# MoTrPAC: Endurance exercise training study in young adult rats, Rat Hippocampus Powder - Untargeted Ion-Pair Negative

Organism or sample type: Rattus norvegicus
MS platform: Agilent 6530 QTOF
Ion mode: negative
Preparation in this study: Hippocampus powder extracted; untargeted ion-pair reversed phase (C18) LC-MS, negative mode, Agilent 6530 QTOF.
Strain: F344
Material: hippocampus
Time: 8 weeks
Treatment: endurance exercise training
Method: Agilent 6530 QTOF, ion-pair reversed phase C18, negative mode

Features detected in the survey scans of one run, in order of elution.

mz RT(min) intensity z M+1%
826.469 14.86 2.8e3 - -
611.399 14.86 2.8e3 1 41
755.209 14.86 2.7e3 - -
928.087 14.86 2.7e3 - -
953.493 14.86 2.5e3 1 57
848.449 14.86 2.5e3 - -
673.354 14.86 2.2e3 - -
746.456 14.86 2.1e3 - -
632.280 14.86 2.0e3 - -
840.187 14.86 1.9e3 - -
475.327 14.86 1.7e3 - -
1030.208 14.86 1.5e3 - -
772.301 14.86 1.4e3 - -
495.332 14.86 1.2e3 - -
790.584 14.86 1.1e3 - -
407.186 14.88 3.9e3 - -
580.115 14.88 3.1e3 - -
411.164 14.88 3.0e3 - -
665.095 14.88 2.9e3 - -
493.339 14.88 1.9e3 - -
750.071 14.88 1.9e3 - -
823.610 14.88 1.7e3 - -
491.321 14.88 1.5e3 - -
835.047 14.88 1.4e3 - -
489.190 14.88 1.3e3 - -
132.924 14.88 1.3e3 - -
412.161 14.88 1.3e3 - -
758.335 14.88 1.2e3 - -
732.620 14.88 1.1e3 - -
850.467 14.91 4.8e3 1 80
578.334 14.91 4.8e3 1 40
872.449 14.91 3.5e3 1 52
949.164 14.91 2.9e3 - -
994.350 14.91 2.1e3 - -
621.304 14.91 1.9e3 - -
435.211 14.91 1.6e3 - -
958.433 14.91 1.3e3 - -
1034.145 14.91 1.3e3 - -
143.991 14.91 1.2e3 - -
779.208 14.95 4.8e3 1 33
607.281 14.95 4.6e3 - -
1049.563 14.95 3.7e3 - -
1025.562 14.95 3.2e3 1 66
864.188 14.95 3.1e3 1 46
714.297 14.95 3.0e3 1 66
552.273 14.95 2.7e3 - -
688.283 14.95 2.5e3 1 66
691.255 14.95 2.4e3 - -
1091.611 14.95 2.2e3 - -
558.292 14.95 2.1e3 - -
711.324 14.95 1.8e3 - -
1071.542 14.95 1.8e3 - -
708.348 14.95 1.7e3 - -
1152.585 14.95 1.7e3 1 94
528.270 14.95 1.5e3 - -
770.288 14.95 1.2e3 - -
303.233 14.95 1.1e3 - -
1067.610 14.96 4.3e3 1 67
557.292 14.96 2.8e3 - -
495.298 14.96 1.8e3 - -
468.281 14.96 1.2e3 - -
582.281 14.98 5.1e3 1 39
684.350 14.98 4.6e3 1 44
1043.609 14.98 2.7e3 1 65
528.307 14.98 1.9e3 - -
769.326 14.98 1.4e3 - -
1148.653 14.98 1.3e3 1 81
1010.143 14.98 1.2e3 - -
741.244 14.98 1.2e3 - -
1002.566 14.98 1.1e3 - -
664.380 14.98 1.0e3 - -
687.324 15.00 4.9e3 1 42
656.424 15.00 3.3e3 1 39
860.252 15.00 3.0e3 1 54
691.297 15.00 3.0e3 - -
656.266 15.00 2.7e3 1 62
942.103 15.00 2.3e3 1 33
945.230 15.00 2.2e3 - -
647.321 15.00 2.1e3 1 54
727.641 15.00 1.6e3 - -
1115.186 15.00 1.5e3 - -
756.214 15.00 1.1e3 - -
570.285 15.01 4.2e3 - -
612.363 15.01 2.0e3 - -
497.314 15.01 1.8e3 - -
766.354 15.01 1.3e3 - -
868.565 15.01 1.2e3 - -
569.327 15.01 1.2e3 - -
399.322 15.01 1.1e3 - -
1140.674 15.03 5.0e3 1 67
1093.673 15.03 1.6e3 1 76
727.376 15.03 1.4e3 - -
387.026 15.03 1.2e3 - -
472.005 15.03 1.0e3 - -
578.346 15.05 4.5e3 1 34
581.321 15.05 3.8e3 1 58
1181.725 15.05 3.6e3 1 51
764.224 15.05 2.8e3 - -
362.237 15.05 2.5e3 - -
679.247 15.05 2.4e3 - -
591.293 15.05 2.3e3 1 46
476.278 15.05 1.5e3 - -
764.088 15.05 1.2e3 - -
401.898 15.05 1.2e3 - -
797.420 15.05 1.1e3 - -
337.205 15.06 3.2e3 - -
1137.697 15.06 3.0e3 - -
671.350 15.06 1.9e3 - -
1053.625 15.06 1.5e3 - -
849.200 15.06 1.4e3 - -
934.177 15.06 1.2e3 - -
666.298 15.06 1.1e3 - -
469.029 15.06 9.9e2 - -
682.281 15.08 4.5e3 - -
1096.647 15.08 3.4e3 1 74
826.784 15.08 2.3e3 - -
425.180 15.08 1.9e3 - -
911.763 15.08 1.9e3 - -
594.133 15.08 1.8e3 - -
679.110 15.08 1.5e3 - -
767.258 15.08 1.5e3 - -
571.854 15.08 1.5e3 - -
852.234 15.08 1.4e3 - -
565.276 15.08 1.4e3 - -
1081.720 15.08 1.4e3 - -
1166.696 15.08 1.2e3 - -
869.564 15.08 9.8e2 - -
606.278 15.11 3.4e3 - -
628.315 15.13 1.6e3 - -
820.452 15.13 1.2e3 - -
836.476 15.13 1.0e3 - -
59.010 15.15 3.0e3 - -
573.378 15.15 2.3e3 - -
1004.541 15.15 1.3e3 - -
713.362 15.20 1.1e3 - -
924.373 15.21 3.9e3 1 46
340.205 15.21 2.0e3 - -
743.412 15.21 1.7e3 - -
401.900 15.21 1.7e3 - -
231.944 15.21 1.1e3 - -
779.409 15.21 1.1e3 - -
656.377 15.21 1.0e3 - -
571.337 15.21 9.8e2 - -
923.248 15.23 4.6e3 1 36
527.337 15.23 3.5e3 - -
673.369 15.23 3.4e3 1 34
560.302 15.23 2.7e3 - -
1178.181 15.23 2.5e3 - -
648.252 15.23 2.4e3 - -
716.258 15.23 2.4e3 - -
458.350 15.23 2.0e3 - -
469.285 15.23 2.0e3 - -
656.831 15.23 2.0e3 - -
733.228 15.23 1.9e3 - -
999.642 15.23 1.9e3 - -
549.321 15.23 1.7e3 - -
723.379 15.23 1.6e3 - -
607.336 15.23 1.6e3 1 51
312.174 15.23 1.3e3 - -
818.205 15.23 1.3e3 - -
1152.627 15.23 1.2e3 - -
971.186 15.23 1.1e3 - -
719.275 15.23 1.1e3 - -
1104.686 15.25 3.9e3 1 74
1093.202 15.25 3.8e3 - -
684.409 15.25 3.6e3 - -
1008.225 15.25 3.5e3 - -
481.330 15.25 2.5e3 1 39
670.393 15.25 2.3e3 - -
760.427 15.25 2.1e3 - -
652.381 15.25 1.9e3 1 30
568.329 15.25 1.9e3 1 58
1189.662 15.25 1.9e3 1 64
801.235 15.25 1.7e3 - -
720.402 15.25 1.6e3 - -
631.337 15.25 1.6e3 - -
772.362 15.25 1.5e3 - -
728.596 15.25 1.3e3 - -
1026.320 15.25 1.1e3 - -
491.322 15.25 1.0e3 - -
387.026 15.25 9.8e2 - -
613.289 15.26 2.9e3 - -
622.234 15.26 2.5e3 1 28
494.332 15.26 1.7e3 - -
628.362 15.26 1.5e3 - -
632.353 15.26 1.1e3 - -
1004.337 15.28 4.5e3 1 51
1164.650 15.28 3.5e3 - -
1166.690 15.28 2.0e3 1 55
1019.651 15.28 1.9e3 1 67
664.414 15.28 1.8e3 - -
727.414 15.28 1.8e3 1 47
1160.673 15.28 1.5e3 - -
541.337 15.28 1.2e3 - -
792.188 15.28 1.1e3 - -
724.381 15.28 1.0e3 - -
381.246 15.28 1.0e3 - -
1075.687 15.30 4.6e3 1 77
143.992 15.30 3.7e3 - -
534.283 15.30 3.4e3 1 40
1080.675 15.30 3.2e3 - -
1023.647 15.30 2.7e3 1 56
1122.665 15.30 2.5e3 1 58
630.377 15.30 2.4e3 - -
807.508 15.30 2.3e3 1 41
1119.688 15.30 1.9e3 1 50
748.548 15.30 1.9e3 - -
1117.567 15.30 1.5e3 - -
1126.612 15.30 1.0e3 - -
1157.695 15.30 1.0e3 - -
1134.655 15.31 4.6e3 1 55
724.302 15.31 4.3e3 1 37
1152.163 15.31 2.9e3 1 42
950.388 15.31 2.7e3 1 40
309.205 15.31 2.6e3 - -
1131.681 15.31 2.5e3 1 77
804.538 15.31 2.3e3 1 48
806.305 15.31 2.3e3 - -
970.135 15.31 2.2e3 - -
806.500 15.31 2.0e3 - -
391.208 15.31 1.6e3 - -
820.515 15.31 1.5e3 - -
891.283 15.31 1.1e3 - -
718.355 15.33 5.0e3 1 31
1031.636 15.33 4.6e3 1 64
312.179 15.33 3.2e3 - -
540.334 15.33 2.9e3 - -
809.280 15.33 2.2e3 1 42
803.330 15.33 2.1e3 1 44
624.317 15.33 1.5e3 1 63
141.017 15.33 1.4e3 - -
351.222 15.33 1.3e3 - -
476.184 15.33 1.2e3 - -
462.297 15.33 1.1e3 - -
894.258 15.33 1.1e3 - -
394.182 15.33 1.0e3 - -
1041.642 15.33 9.8e2 - -
1067.187 15.35 4.2e3 1 34
1030.353 15.35 3.7e3 1 57
1038.646 15.35 2.7e3 1 50
1045.666 15.35 2.3e3 1 68
441.204 15.35 1.7e3 - -
1082.669 15.35 1.7e3 - -
1067.647 15.35 1.4e3 - -
696.405 15.35 1.3e3 - -
769.424 15.35 1.1e3 - -
1052.335 15.35 1.1e3 - -
485.282 15.35 1.1e3 - -
281.249 15.36 4.5e3 - -
321.211 15.36 3.9e3 - -
994.617 15.36 3.8e3 1 57
470.263 15.36 2.5e3 - -
992.636 15.36 2.2e3 - -
484.365 15.36 1.9e3 - -
569.342 15.36 1.5e3 - -
742.272 15.36 1.5e3 - -
506.291 15.36 1.4e3 - -
950.592 15.38 5.1e3 1 58
814.481 15.38 3.1e3 - -
572.318 15.38 3.0e3 1 53
1058.605 15.38 2.3e3 1 66
733.228 15.38 1.8e3 - -
1143.579 15.38 1.8e3 - -
528.474 15.38 1.8e3 1 49
770.453 15.38 1.5e3 - -
699.385 15.38 1.4e3 - -
888.305 15.38 1.3e3 - -
811.596 15.38 1.2e3 - -
482.300 15.38 1.1e3 - -
487.340 15.38 1.1e3 - -
827.250 15.38 1.0e3 - -
608.358 15.38 1.0e3 - -
767.480 15.40 4.5e3 1 43
723.452 15.40 2.8e3 1 39
418.318 15.40 1.3e3 - -
602.343 15.40 1.2e3 - -
1161.675 15.40 1.0e3 - -
562.312 15.40 1.0e3 - -
818.512 15.41 3.9e3 1 37
999.644 15.41 3.2e3 1 83
648.249 15.41 3.2e3 1 36
729.385 15.41 2.9e3 1 37
747.345 15.41 2.3e3 - -
566.354 15.41 1.9e3 - -
506.324 15.41 1.6e3 - -
1165.649 15.41 1.4e3 - -
1084.622 15.41 1.4e3 - -
903.181 15.41 1.3e3 - -
610.315 15.41 1.3e3 - -
435.250 15.41 1.2e3 - -
680.419 15.41 1.1e3 - -
112.986 15.41 1.1e3 - -
1189.661 15.43 3.2e3 1 61
750.319 15.43 2.1e3 1 51
835.296 15.43 1.5e3 - -
774.566 15.43 1.5e3 - -
395.248 15.43 1.4e3 - -
988.155 15.43 1.2e3 - -
698.270 15.43 1.2e3 - -
1102.711 15.43 1.1e3 - -
282.251 15.43 1.1e3 - -
633.352 15.45 3.3e3 - -
511.305 15.45 2.9e3 - -
630.377 15.45 2.8e3 1 28
774.490 15.45 1.4e3 - -
744.368 15.45 1.4e3 1 52
681.370 15.45 1.3e3 - -
469.030 15.45 1.1e3 - -
561.357 15.45 1.0e3 - -
1008.223 15.46 4.1e3 1 32
1093.202 15.46 3.3e3 1 36
821.435 15.46 3.1e3 - -
1178.179 15.46 2.7e3 1 35
933.557 15.46 1.9e3 - -
130.944 15.46 1.8e3 - -
509.146 15.46 1.2e3 - -
655.471 15.48 4.1e3 1 60
491.240 15.48 3.9e3 1 38
494.214 15.48 3.3e3 1 34
683.459 15.48 2.9e3 1 39
544.281 15.48 2.2e3 - -
497.189 15.48 1.6e3 - -
682.373 15.48 1.4e3 - -
639.431 15.48 1.3e3 - -
678.398 15.48 1.2e3 - -
573.242 15.48 1.1e3 - -
984.150 15.50 3.2e3 1 38
253.217 15.50 2.2e3 - -
335.220 15.50 1.9e3 - -
1120.666 15.50 1.4e3 - -
338.194 15.50 1.2e3 - -
1094.652 15.50 1.1e3 - -
769.275 15.51 4.5e3 1 40
854.253 15.51 2.5e3 1 33
939.230 15.51 2.0e3 1 35
608.327 15.51 1.7e3 - -
1024.208 15.51 1.7e3 - -
1109.184 15.51 1.2e3 - -
1194.162 15.51 9.9e2 - -
681.322 15.53 2.3e3 - -
725.326 15.53 1.7e3 - -
608.319 15.53 1.5e3 - -
654.363 15.53 1.3e3 - -
707.390 15.53 1.1e3 - -
489.279 15.53 9.9e2 - -
521.261 15.55 3.2e3 - -
909.558 15.55 2.8e3 1 60
606.240 15.55 2.1e3 - -
691.216 15.55 1.8e3 - -
776.192 15.55 1.7e3 - -
925.539 15.55 1.5e3 1 89
946.149 15.55 1.4e3 - -
861.172 15.55 1.3e3 - -
704.410 15.55 1.3e3 - -
592.361 15.55 1.0e3 - -
725.393 15.55 1.0e3 - -
692.425 15.55 9.8e2 - -
485.144 15.56 3.8e3 1 22
799.411 15.56 3.7e3 1 36
558.262 15.56 3.2e3 1 32
762.504 15.56 1.8e3 - -
793.461 15.56 1.8e3 1 57
579.439 15.56 1.6e3 - -
883.540 15.56 1.6e3 1 74
880.566 15.56 1.4e3 - -
643.235 15.56 1.3e3 - -
743.447 15.56 1.3e3 - -
979.676 15.56 1.1e3 - -
643.143 15.56 1.1e3 - -
483.300 15.56 1.1e3 - -
796.436 15.58 4.8e3 1 49
558.165 15.58 2.7e3 - -
1037.680 15.58 2.4e3 1 84
1040.654 15.58 2.0e3 1 74
881.414 15.58 1.9e3 - -
801.215 15.58 1.7e3 - -
546.284 15.58 1.7e3 - -
640.168 15.58 1.7e3 - -
971.865 15.58 1.7e3 1 66
637.194 15.58 1.6e3 - -
782.566 15.58 1.3e3 1 43
489.274 15.58 1.0e3 - -
609.277 15.60 4.1e3 - -
555.191 15.60 3.2e3 1 30
631.255 15.60 3.1e3 - -
390.267 15.60 2.6e3 1 32
634.220 15.60 2.3e3 1 30
716.236 15.60 2.2e3 - -
471.259 15.60 1.5e3 - -
726.392 15.60 1.4e3 - -
1049.841 15.60 1.3e3 1 72
939.522 15.60 1.1e3 1 65
886.198 15.60 1.0e3 - -
511.303 15.61 3.2e3 - -
494.299 15.61 3.0e3 - -
541.327 15.61 1.6e3 - -
538.349 15.61 1.2e3 - -
459.295 15.61 1.1e3 - -
601.419 15.63 5.1e3 1 47
788.520 15.63 4.0e3 1 67
